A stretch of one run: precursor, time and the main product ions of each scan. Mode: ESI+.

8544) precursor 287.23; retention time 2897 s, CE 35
86.05|544 112.05|65 126.12|47 130.13|258 132.16|907 139.99|34 144.05|64 145.98|38 167.97|44 182.15|593 200.11|999 217.18|41 227.40|87 228.14|277 229.30|59 231.18|36 241.25|498 242.30|57 245.20|39 259.31|57 269.21|427 287.05|40

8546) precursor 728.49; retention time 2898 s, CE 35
297.22|51 309.31|93 407.36|43 463.38|98 499.42|82 503.43|45 513.35|151 531.36|999 544.50|42 548.41|48 549.25|217 573.16|43 607.28|44 675.33|186 678.93|53 691.25|86 692.27|47 693.28|230 708.75|60 709.38|91 710.41|162 711.43|100

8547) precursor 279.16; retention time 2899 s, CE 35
149.04|197 204.88|999 261.14|25

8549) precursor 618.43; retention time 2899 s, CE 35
197.22|70 209.15|71 221.19|170 225.29|103 233.19|97 255.41|102 263.28|99 275.31|78 300.33|76 301.34|100 327.23|69 383.24|104 414.32|139 432.35|105 476.68|74 490.26|153 526.52|73 564.37|108 581.62|188 582.36|591 599.37|411 600.37|999

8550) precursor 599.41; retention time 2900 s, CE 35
187.23|36 197.26|41 220.49|43 221.22|118 225.30|48 285.23|36 299.28|36 300.17|77 313.31|45 375.29|56 392.25|48 393.36|46 419.36|41 473.34|48 483.24|37 491.27|53 508.35|39 509.37|90 527.52|41 565.29|303 582.62|368 583.36|999

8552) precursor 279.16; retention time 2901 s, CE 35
149.04|270 204.37|184 204.98|999 205.86|86 261.14|21 263.29|24

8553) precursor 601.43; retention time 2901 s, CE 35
209.30|67 221.16|193 223.23|63 225.28|83 300.04|118 301.32|55 340.42|50 375.36|68 392.25|48 393.21|68 397.48|58 409.39|74 415.42|51 491.38|67 508.39|100 509.43|87 543.51|65 564.66|129 565.44|321 581.85|68 582.67|609 583.40|999

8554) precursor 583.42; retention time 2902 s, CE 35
209.14|44 221.26|107 225.25|50 233.14|48 247.28|50 301.32|47 331.22|47 343.31|50 361.32|57 375.31|83 403.39|46 409.35|52 415.35|48 483.43|46 491.33|335 503.40|60 509.39|52 525.39|44 527.53|46 547.32|210 564.41|115 565.36|999

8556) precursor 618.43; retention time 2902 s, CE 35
207.19|93 209.22|98 221.23|213 225.17|136 233.18|130 237.25|92 255.14|166 273.14|111 285.20|114 287.31|102 299.18|99 300.23|135 301.28|125 383.16|168 391.38|95 414.18|200 490.38|202 526.42|97 581.74|227 582.38|999 599.45|589 600.42|968

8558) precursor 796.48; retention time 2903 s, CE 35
277.16|41 351.14|98 599.35|22 637.42|421 638.45|136 655.26|649 656.28|271 760.48|39 778.25|999 779.25|360

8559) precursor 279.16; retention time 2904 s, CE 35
149.04|180 204.86|999

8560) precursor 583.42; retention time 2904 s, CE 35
221.17|102 225.27|38 233.13|44 247.34|43 301.27|38 343.38|43 349.27|41 357.36|47 361.41|37 375.38|95 377.33|37 403.33|46 425.42|41 427.16|51 491.34|292 503.38|40 509.30|52 525.38|40 527.57|38 547.41|146 565.28|999 568.41|38

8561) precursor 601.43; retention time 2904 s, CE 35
209.18|45 221.14|126 222.19|52 223.23|44 225.34|40 233.21|60 235.25|46 287.33|46 300.25|47 311.39|41 313.30|51 393.42|39 420.48|41 472.85|40 491.41|51 508.44|89 509.38|115 526.49|51 564.52|102 565.45|283 582.37|480 583.38|999

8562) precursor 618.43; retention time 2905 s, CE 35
209.20|91 211.34|104 221.27|189 225.28|127 233.24|135 237.34|100 255.13|122 273.24|107 285.24|106 300.31|139 345.34|86 383.25|228 409.37|93 414.40|176 431.96|102 490.32|221 549.33|109 564.49|98 567.40|96 582.34|897 599.37|518 600.37|999

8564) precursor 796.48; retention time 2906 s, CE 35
277.18|43 351.27|96 361.37|24 637.42|427 638.43|164 654.73|44 655.33|743 656.42|235 760.58|23 777.73|150 778.35|999 779.25|400

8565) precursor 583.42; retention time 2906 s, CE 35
221.17|139 233.24|65 237.28|50 287.24|48 343.29|65 345.30|49 349.30|53 357.36|71 361.33|68 375.33|109 403.44|46 415.28|46 425.34|56 491.38|414 503.49|50 509.44|57 525.47|50 527.18|61 547.49|164 564.62|174 565.36|999 567.61|50

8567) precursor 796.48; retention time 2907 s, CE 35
351.17|45 352.29|32 638.29|430 655.69|130 656.40|530 779.32|999

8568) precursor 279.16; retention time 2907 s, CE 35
149.04|170 204.84|999 221.12|23 261.12|31

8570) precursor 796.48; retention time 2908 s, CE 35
277.13|30 351.19|74 352.35|23 361.34|21 637.35|342 638.42|158 655.28|689 656.31|216 778.16|999 779.22|349

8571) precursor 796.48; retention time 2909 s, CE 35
277.18|21 351.25|36 352.19|34 637.63|58 638.50|351 655.72|140 656.37|526 761.46|25 779.27|999

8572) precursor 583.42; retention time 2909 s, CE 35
209.19|47 221.23|153 225.20|74 233.27|49 287.33|53 345.35|45 357.43|52 365.34|46 371.42|52 375.49|107 415.40|48 425.36|70 427.24|43 443.38|70 473.36|50 483.40|44 491.45|284 509.31|49 525.48|49 547.33|182 564.74|142 565.41|999

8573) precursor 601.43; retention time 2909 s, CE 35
207.26|40 221.20|86 223.30|45 289.23|47 293.32|57 299.36|46 300.25|59 351.22|43 361.14|69 365.34|42 373.15|42 375.10|42 392.60|38 393.42|41 397.23|36 491.47|51 508.26|37 509.32|103 541.35|45 565.34|250 582.41|287 583.38|999

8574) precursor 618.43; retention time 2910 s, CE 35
221.26|159 223.23|115 225.20|139 233.19|154 247.34|115 255.35|144 273.28|100 337.37|99 360.20|104 383.22|252 414.25|165 432.34|95 490.35|180 508.35|99 526.34|136 549.36|92 564.38|139 567.30|135 581.54|169 582.36|927 599.75|457 600.43|999

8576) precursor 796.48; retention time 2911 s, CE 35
277.21|34 351.22|95 352.36|24 637.33|389 638.49|164 654.65|47 655.36|686 656.33|248 760.63|36 777.64|103 778.28|999 779.29|395

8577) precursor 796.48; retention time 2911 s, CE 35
277.25|21 351.19|41 352.21|37 635.51|30 637.25|26 638.43|352 655.64|121 656.31|495 761.43|25 779.22|999

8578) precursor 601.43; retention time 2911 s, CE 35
221.28|151 223.19|51 233.21|97 261.28|67 289.31|58 295.34|52 299.23|49 300.27|94 329.09|55 375.30|84 377.24|57 393.14|82 433.42|55 445.08|50 508.28|57 509.43|114 527.39|63 545.35|54 564.79|135 565.56|327 582.81|545 583.47|999

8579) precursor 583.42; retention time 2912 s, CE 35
209.24|47 221.12|117 225.15|62 233.10|43 247.23|59 265.27|43 343.38|44 345.26|65 349.25|57 357.27|48 371.06|43 375.47|84 397.31|45 409.40|48 443.36|52 491.48|300 503.26|41 509.23|85 525.47|48 547.58|139 564.62|116 565.40|999

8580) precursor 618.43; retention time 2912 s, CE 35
207.23|85 221.17|219 225.27|107 233.14|154 234.26|82 237.29|109 273.17|106 287.25|78 291.00|84 325.41|105 364.80|102 383.33|149 399.35|78 414.24|170 431.16|81 432.42|83 475.26|82 490.20|163 564.36|114 582.40|943 599.80|502 600.46|999

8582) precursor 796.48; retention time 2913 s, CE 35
277.18|35 351.22|90 633.48|24 635.39|23 637.39|398 638.47|175 655.33|738 656.33|245 677.27|34 760.56|43 777.58|123 778.29|999 779.28|385

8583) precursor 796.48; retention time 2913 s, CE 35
351.21|36 352.33|35 635.53|41 637.61|44 638.36|324 655.67|135 656.40|480 779.19|999

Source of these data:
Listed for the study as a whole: Physcomitrium patens, blank sample
Mass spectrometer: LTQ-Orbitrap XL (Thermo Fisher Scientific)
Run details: strain: Gransden; organism: Physcomitrium patens; treatment: control; tissue: gametophore
Title: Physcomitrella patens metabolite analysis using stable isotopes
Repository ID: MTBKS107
